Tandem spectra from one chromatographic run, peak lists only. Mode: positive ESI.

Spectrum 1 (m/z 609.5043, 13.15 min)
strong (>30%): 609.5046
medium (5-30%): 607.4611 365.1337 361.1375 340.0967 320.8559 295.1531 283.2606 268.1149 256.2320 255.2309 255.2031 107.9673
weak (<5%): 273.1647

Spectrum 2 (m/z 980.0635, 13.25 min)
strong (>30%): 338.1104 337.1017
medium (5-30%): 844.8185 789.4704 657.4805 461.3593 362.9489 362.9213 353.9009 310.2775 307.2611 283.2065 226.9454 223.0872

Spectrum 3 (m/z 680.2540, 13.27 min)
strong (>30%): 365.1344 337.1027
medium (5-30%): 366.1388 338.1073
weak (<5%): 367.1460 243.1007 117.0928

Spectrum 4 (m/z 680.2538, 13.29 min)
strong (>30%): 365.1345 337.1028
medium (5-30%): 366.1377 338.1098
weak (<5%): 243.0978

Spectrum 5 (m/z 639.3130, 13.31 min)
strong (>30%): 337.1022 325.2004
medium (5-30%): 637.5449 636.3897 570.7166 338.1036 337.2017 326.1987 300.8924 293.1641 263.9043 171.0805 158.9667
weak (<5%): 328.1417

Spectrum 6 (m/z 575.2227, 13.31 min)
strong (>30%): 365.1352 337.1018 261.1100
medium (5-30%): 512.7515 470.7902 366.1708 338.1040 263.1281 262.1114 233.0751 232.9078 222.0284 158.9618 135.0029

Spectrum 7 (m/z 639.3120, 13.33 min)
strong (>30%): 337.1017 325.1978
medium (5-30%): 365.1373 339.0993 338.1176 326.2000 269.1426 218.9230
weak (<5%): 574.0068 549.8682 426.2825 331.1633 282.9528 210.1468

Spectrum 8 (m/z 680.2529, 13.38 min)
strong (>30%): 365.1345 337.1031
medium (5-30%): 366.1369 338.1089
weak (<5%): 452.8354 339.1073

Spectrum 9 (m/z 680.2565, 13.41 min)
strong (>30%): 365.1336 337.1050
medium (5-30%): 367.1403 366.1388 338.1052
weak (<5%): 545.2729 534.1984 500.4574 365.1869 243.0987

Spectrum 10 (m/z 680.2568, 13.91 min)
strong (>30%): 366.1365 365.1361 337.1034
medium (5-30%): 456.4410 367.1425 365.2152 337.1548
weak (<5%): 582.0607 575.8159 482.9353 445.1113 363.2234 337.0428 233.1039

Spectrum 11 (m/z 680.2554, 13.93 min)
strong (>30%): 365.1330 337.1040
medium (5-30%): 366.1371 338.1053
weak (<5%): 623.1039 616.7302 572.7850 553.3365 544.6790 526.6886 495.2795 467.8921 366.1056 243.0953

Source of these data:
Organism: Homo sapiens
Mass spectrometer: maXis
Study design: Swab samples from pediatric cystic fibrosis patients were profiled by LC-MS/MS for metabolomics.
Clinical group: pediatric cystic fibrosis
Method: maXis LC-MS/MS
Title: Pediatric CF samples
